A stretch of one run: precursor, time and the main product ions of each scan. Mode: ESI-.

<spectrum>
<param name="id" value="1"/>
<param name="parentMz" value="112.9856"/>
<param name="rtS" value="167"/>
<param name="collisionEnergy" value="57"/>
<mz>68.9958 112.9860</mz>
<ab>100 3</ab>
</spectrum>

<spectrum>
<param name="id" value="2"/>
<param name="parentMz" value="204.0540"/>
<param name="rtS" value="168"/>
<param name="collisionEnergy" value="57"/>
<mz>64.0724 68.0626 86.0100 87.0066 116.9279 129.9929 130.0171 131.0138 141.9288 142.9250 148.0278 158.0120 158.0339 159.0081 160.0273 197.0038 204.0538</mz>
<ab>1 1 4 3 2 1 63 9 2 3 3 100 2 12 2 1 23</ab>
</spectrum>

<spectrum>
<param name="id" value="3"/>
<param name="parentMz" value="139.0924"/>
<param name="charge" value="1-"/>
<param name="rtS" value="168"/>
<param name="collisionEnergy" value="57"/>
<mz>50.5552 70.8018 113.5118 139.0932</mz>
<ab>50 52 56 100</ab>
</spectrum>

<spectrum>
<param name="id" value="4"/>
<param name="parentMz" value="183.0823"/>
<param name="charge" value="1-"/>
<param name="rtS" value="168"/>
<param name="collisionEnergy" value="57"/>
<mz>85.0967 126.0598 136.0708 139.0659 139.0924 139.1255 140.0961 183.0822</mz>
<ab>1 1 3 2 93 1 1 100</ab>
</spectrum>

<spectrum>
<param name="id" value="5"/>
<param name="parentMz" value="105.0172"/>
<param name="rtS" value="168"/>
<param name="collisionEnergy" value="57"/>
<mz>50.0758 57.3224 61.6883</mz>
<ab>91 85 100</ab>
</spectrum>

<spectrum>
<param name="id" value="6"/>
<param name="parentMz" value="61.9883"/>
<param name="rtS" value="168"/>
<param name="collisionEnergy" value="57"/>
<mz>61.9883</mz>
<ab>100</ab>
</spectrum>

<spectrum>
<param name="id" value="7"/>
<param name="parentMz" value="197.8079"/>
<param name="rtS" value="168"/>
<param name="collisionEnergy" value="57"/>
<mz>154.1070 160.8421 162.8391 197.8080</mz>
<ab>2 35 100 65</ab>
</spectrum>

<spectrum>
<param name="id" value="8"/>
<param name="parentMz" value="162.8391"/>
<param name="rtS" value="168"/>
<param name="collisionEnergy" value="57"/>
<mz>60.0285 92.9957 118.9925 142.9925 150.1765 162.8391</mz>
<ab>1 6 9 3 1 100</ab>
</spectrum>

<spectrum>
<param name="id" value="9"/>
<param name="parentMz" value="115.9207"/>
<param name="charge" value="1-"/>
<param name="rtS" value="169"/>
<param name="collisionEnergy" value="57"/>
<mz>90.3448 99.9258 115.9206</mz>
<ab>2 87 100</ab>
</spectrum>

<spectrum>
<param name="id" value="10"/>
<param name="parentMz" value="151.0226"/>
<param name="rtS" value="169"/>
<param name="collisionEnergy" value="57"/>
<mz>79.9570 105.0171 126.9010 130.9948 131.0136</mz>
<ab>41 72 27 26 100</ab>
</spectrum>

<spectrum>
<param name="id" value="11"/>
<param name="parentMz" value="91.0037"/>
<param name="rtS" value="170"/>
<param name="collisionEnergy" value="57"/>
<mz>68.3544 69.2030 70.6543 77.8180</mz>
<ab>87 100 91 97</ab>
</spectrum>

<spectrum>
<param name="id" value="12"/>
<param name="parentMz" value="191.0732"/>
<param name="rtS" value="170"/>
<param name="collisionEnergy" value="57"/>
<mz>58.9589 71.0138 87.0085 87.9253 92.9957 101.0416 102.9488 103.9202 104.9952 111.0088 117.0365 123.9461 142.9926 146.9384 170.9877 191.0733</mz>
<ab>4 9 3 26 4 7 100 6 3 4 76 7 3 36 7 100</ab>
</spectrum>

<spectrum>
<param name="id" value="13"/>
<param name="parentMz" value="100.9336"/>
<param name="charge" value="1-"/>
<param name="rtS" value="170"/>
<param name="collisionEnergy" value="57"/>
<mz>99.9258 100.9044 100.9265 100.9337</mz>
<ab>100 3 4 12</ab>
</spectrum>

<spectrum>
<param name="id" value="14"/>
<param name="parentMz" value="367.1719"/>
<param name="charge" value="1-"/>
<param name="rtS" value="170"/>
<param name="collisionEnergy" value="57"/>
<mz>139.0927 183.0820 271.0050 298.8769</mz>
<ab>15 100 7 8</ab>
</spectrum>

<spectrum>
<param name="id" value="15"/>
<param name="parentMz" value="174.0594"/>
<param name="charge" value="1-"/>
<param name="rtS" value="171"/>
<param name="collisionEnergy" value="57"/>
<mz>63.9624 99.9256 116.9291 122.1250 123.1001 174.0602</mz>
<ab>17 43 18 12 11 100</ab>
</spectrum>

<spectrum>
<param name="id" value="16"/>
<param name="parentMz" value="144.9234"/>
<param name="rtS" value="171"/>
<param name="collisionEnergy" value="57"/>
<mz>55.0320 67.0928 80.9955 87.0088 99.9257 115.9207 117.0364</mz>
<ab>6 6 18 22 16 100 11</ab>
</spectrum>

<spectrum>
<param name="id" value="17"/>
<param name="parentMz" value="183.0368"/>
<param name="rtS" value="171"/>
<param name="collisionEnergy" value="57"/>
<mz>102.0348 136.0707 139.0598 139.0925 139.1187</mz>
<ab>1 2 1 100 2</ab>
</spectrum>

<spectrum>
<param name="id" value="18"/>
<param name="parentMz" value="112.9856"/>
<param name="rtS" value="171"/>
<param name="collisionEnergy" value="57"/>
<mz>68.9958 112.9855</mz>
<ab>100 4</ab>
</spectrum>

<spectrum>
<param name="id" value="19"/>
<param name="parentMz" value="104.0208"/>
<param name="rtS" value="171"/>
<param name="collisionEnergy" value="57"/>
<mz>66.7936 75.0561</mz>
<ab>94 100</ab>
</spectrum>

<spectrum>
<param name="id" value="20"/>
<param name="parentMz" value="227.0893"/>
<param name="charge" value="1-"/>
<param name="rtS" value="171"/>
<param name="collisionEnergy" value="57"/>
<mz>92.9956 93.0315 116.9958 129.1164 139.0920 142.9921 162.9981 165.0717 166.9924 178.9918 183.0821 227.0888</mz>
<ab>100 15 22 13 35 53 35 79 19 19 98 83</ab>
</spectrum>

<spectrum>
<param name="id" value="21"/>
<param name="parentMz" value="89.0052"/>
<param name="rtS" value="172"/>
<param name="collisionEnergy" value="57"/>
<mz>55.9563 59.0139 63.0456</mz>
<ab>77 100 82</ab>
</spectrum>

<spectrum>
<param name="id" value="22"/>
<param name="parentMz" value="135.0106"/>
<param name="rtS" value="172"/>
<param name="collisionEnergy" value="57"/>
<mz>72.2311 80.9650 85.8576 93.4133 100.4278</mz>
<ab>47 100 54 50 49</ab>
</spectrum>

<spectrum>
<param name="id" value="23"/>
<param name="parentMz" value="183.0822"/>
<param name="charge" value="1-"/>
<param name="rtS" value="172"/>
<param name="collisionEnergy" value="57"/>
<mz>126.0611 136.0706 139.0664 139.0924 139.1271 140.0954 183.0822</mz>
<ab>1 1 1 91 1 1 100</ab>
</spectrum>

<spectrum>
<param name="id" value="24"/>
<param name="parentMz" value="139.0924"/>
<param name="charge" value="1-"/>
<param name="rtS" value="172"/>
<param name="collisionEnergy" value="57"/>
<mz>70.2584 104.9160 139.0925</mz>
<ab>17 16 100</ab>
</spectrum>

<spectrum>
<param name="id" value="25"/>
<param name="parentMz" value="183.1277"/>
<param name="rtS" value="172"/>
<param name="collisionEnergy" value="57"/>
<mz>126.0607 136.0706 139.0622 139.0924 139.1176 140.0953</mz>
<ab>1 2 2 100 2 1</ab>
</spectrum>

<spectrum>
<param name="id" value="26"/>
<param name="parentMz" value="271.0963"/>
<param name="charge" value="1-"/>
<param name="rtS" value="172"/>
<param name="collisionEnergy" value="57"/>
<mz>116.9955 139.0924 165.0718 182.9874 183.0821 209.0786 253.0839</mz>
<ab>7 5 7 5 19 100 5</ab>
</spectrum>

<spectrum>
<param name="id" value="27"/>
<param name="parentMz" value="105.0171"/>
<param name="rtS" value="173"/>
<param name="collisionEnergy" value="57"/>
<mz>68.0315 79.4442 79.7683 95.5639</mz>
<ab>94 83 85 100</ab>
</spectrum>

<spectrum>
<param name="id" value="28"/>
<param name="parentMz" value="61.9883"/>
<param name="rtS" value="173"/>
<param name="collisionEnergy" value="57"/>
<mz>61.9882</mz>
<ab>100</ab>
</spectrum>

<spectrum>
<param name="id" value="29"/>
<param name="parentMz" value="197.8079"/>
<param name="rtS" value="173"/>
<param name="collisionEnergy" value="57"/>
<mz>75.8987 130.0111 160.8420 162.8390 197.8079</mz>
<ab>2 2 38 100 69</ab>
</spectrum>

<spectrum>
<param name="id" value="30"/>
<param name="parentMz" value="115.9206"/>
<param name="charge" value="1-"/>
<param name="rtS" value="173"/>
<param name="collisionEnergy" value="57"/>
<mz>90.0615 99.9258 104.9251 115.9206</mz>
<ab>2 86 2 100</ab>
</spectrum>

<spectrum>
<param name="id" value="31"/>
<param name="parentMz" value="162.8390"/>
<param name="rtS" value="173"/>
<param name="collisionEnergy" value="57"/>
<mz>61.9106 68.9953 92.9958 106.8760 118.9921 142.9928 162.8391</mz>
<ab>1 1 7 1 15 3 100</ab>
</spectrum>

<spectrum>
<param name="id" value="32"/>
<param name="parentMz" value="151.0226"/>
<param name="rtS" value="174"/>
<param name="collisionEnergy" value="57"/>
<mz>105.0173 131.0135 144.1654 149.0072</mz>
<ab>100 58 22 25</ab>
</spectrum>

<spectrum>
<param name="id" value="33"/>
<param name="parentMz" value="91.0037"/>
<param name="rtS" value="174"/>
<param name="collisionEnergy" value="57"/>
<mz>74.8282 75.4035 75.6256</mz>
<ab>91 100 100</ab>
</spectrum>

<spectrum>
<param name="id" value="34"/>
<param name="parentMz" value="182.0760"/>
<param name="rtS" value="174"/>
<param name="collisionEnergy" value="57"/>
<mz>136.0707 138.0560 138.0862 139.0583 139.0925 139.1221 182.0760</mz>
<ab>2 1 18 1 100 1 18</ab>
</spectrum>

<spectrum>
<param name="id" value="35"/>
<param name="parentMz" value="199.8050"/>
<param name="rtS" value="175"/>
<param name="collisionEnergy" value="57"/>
<mz>58.9767 153.9975 154.0684 156.0300 162.8392 164.8359 186.0660 199.8052</mz>
<ab>12 3 4 14 100 81 3 94</ab>
</spectrum>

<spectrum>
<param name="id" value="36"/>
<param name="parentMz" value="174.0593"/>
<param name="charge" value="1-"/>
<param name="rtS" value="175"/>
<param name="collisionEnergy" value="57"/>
<mz>82.0303 84.0455 99.9259 115.9207 116.9280 128.0355 159.7974 174.0593</mz>
<ab>23 24 88 37 26 30 28 100</ab>
</spectrum>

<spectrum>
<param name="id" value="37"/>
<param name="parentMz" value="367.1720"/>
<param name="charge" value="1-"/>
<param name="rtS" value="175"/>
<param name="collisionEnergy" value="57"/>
<mz>139.0925 154.8619 183.0823 247.1692 296.6971</mz>
<ab>16 3 100 3 3</ab>
</spectrum>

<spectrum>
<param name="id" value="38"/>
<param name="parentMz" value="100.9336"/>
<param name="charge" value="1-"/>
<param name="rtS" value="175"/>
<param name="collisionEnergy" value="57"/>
<mz>54.0878 59.7701 90.5297 100.9337</mz>
<ab>25 25 23 100</ab>
</spectrum>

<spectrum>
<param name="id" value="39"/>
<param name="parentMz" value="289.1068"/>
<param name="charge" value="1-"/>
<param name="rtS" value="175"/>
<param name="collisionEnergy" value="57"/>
<mz>57.9368 139.0924 183.0826 197.0937</mz>
<ab>7 27 100 8</ab>
</spectrum>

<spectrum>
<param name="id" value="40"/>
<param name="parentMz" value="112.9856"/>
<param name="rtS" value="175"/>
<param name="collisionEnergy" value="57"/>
<mz>68.9957 112.9855</mz>
<ab>100 4</ab>
</spectrum>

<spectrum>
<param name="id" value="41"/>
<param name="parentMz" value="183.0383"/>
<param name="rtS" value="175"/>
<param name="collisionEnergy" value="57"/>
<mz>102.0349 136.0704 139.0666 139.0924 139.1246</mz>
<ab>1 2 2 100 2</ab>
</spectrum>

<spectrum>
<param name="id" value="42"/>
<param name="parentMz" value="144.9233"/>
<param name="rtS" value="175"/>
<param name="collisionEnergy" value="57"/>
<mz>75.9573 80.9958 87.0087 99.9257 100.9264 115.9206</mz>
<ab>6 17 31 15 7 100</ab>
</spectrum>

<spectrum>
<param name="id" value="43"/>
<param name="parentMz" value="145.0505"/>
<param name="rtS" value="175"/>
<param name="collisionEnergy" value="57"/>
<mz>87.0085 99.9257 102.1173 104.9218 115.9205</mz>
<ab>36 16 7 9 100</ab>
</spectrum>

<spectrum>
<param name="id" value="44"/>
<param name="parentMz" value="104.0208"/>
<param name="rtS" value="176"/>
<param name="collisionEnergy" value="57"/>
<mz>53.9718 57.2150 70.8852 81.7849 102.2482</mz>
<ab>80 80 100 85 97</ab>
</spectrum>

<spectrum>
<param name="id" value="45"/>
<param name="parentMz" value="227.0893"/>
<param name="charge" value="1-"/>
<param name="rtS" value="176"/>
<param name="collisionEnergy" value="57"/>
<mz>67.1004 92.9955 139.0924 142.9923 162.9991 165.0715 183.0823 196.1254 227.0896</mz>
<ab>7 49 32 28 25 82 100 7 71</ab>
</spectrum>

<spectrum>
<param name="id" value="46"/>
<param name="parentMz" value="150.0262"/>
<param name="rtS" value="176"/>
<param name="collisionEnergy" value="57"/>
<mz>86.8976 130.0170 136.1278 144.8766</mz>
<ab>53 100 56 55</ab>
</spectrum>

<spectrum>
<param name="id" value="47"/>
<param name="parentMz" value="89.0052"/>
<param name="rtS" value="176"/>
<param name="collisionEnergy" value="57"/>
<mz>69.2476</mz>
<ab>100</ab>
</spectrum>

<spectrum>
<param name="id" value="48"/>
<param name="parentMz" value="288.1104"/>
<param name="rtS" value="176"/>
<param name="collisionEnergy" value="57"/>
<mz>139.0919 183.0818 265.9177</mz>
<ab>29 100 14</ab>
</spectrum>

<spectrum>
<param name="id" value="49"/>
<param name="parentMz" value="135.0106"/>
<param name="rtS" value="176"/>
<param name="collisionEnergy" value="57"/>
<mz>80.9650 99.9259</mz>
<ab>100 55</ab>
</spectrum>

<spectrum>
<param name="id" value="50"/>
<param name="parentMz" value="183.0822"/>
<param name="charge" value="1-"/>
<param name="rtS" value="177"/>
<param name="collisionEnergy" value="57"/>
<mz>136.0709 139.0612 139.0925 140.0963 183.0823</mz>
<ab>1 1 85 1 100</ab>
</spectrum>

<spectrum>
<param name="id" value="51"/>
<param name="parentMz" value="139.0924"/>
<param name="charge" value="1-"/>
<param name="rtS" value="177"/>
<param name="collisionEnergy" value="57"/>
<mz>82.3572 86.5154 87.5189 100.0578 112.4485 139.0924</mz>
<ab>14 13 16 16 13 100</ab>
</spectrum>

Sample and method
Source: Homo sapiens
Mass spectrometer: Thermo Q Exactive HF hybrid Orbitrap
Preparation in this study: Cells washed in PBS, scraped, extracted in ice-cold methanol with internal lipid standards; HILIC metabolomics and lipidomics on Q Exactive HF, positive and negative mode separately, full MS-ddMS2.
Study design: Human A549 lung cells were infected with the obligate intracellular bacterium Rickettsia parkeri or mock-infected, and analysed by metabolomics and lipidomics after 4 days. The aim was to find host metabolic pathways depleted in infected cells that match pathways predicted to be lost in Rickettsiaceae.
This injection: treatment: mock infection (DMEM only); material: A549 cells; strain: A549; time: 4 days
Data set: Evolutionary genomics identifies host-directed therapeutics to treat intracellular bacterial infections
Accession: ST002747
